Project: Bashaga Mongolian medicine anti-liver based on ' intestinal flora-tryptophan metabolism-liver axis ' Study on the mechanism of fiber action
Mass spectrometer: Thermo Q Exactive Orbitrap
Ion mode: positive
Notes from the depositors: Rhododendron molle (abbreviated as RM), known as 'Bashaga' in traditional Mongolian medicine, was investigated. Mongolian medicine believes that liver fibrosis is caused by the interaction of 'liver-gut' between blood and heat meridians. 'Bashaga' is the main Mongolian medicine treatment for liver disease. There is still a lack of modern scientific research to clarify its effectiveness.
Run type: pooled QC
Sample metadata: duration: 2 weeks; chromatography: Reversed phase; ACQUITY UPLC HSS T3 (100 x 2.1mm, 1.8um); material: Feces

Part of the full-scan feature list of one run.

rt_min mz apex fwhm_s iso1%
3.62 189.1278 3.3e5 49 -
3.62 357.2432 3.2e5 23 -
3.62 439.2848 3.0e5 21 -
3.62 473.2903 2.8e5 23 -
3.62 275.1646 2.7e5 23 -
3.62 491.3378 2.6e5 19 -
3.62 357.2065 2.5e5 30 -
3.62 377.2332 2.4e5 19 -
3.65 275.2010 1.7e6 19 18
3.65 347.2434 1.6e6 11 -
3.65 355.1182 1.4e6 9 -
3.65 476.3006 1.2e6 9 -
3.65 337.2377 1.0e6 21 28
3.65 474.2610 1.0e6 9 -
3.65 451.1606 8.6e5 9 -
3.65 247.1697 8.1e5 17 -
3.65 319.2272 8.1e5 23 -
3.65 265.1802 8.0e5 28 -
3.65 349.2015 7.8e5 36 -
3.65 905.3948 7.5e5 9 -
3.65 283.1908 6.2e5 28 -
3.65 375.2651 5.6e5 15 -
3.65 355.2484 4.9e5 30 -
3.65 219.1746 4.3e5 39 -
3.65 341.1956 4.3e5 36 -
3.65 147.0807 4.1e5 47 -
3.65 883.4124 4.1e5 13 -
3.65 363.3011 3.7e5 13 -
3.65 123.1173 3.6e5 45 -
3.65 501.3208 3.4e5 17 -
3.65 627.3391 2.9e5 15 -
3.65 321.2065 2.6e5 17 -
3.69 167.0706 2.0e6 19 -
3.69 321.1813 1.8e6 9 -
3.69 494.3113 1.6e6 11 -
3.69 219.1384 1.3e6 30 -
3.69 443.1321 1.3e6 11 -
3.69 442.2072 1.2e6 11 -
3.69 421.1499 1.2e6 11 -
3.69 193.0863 8.8e5 32 -
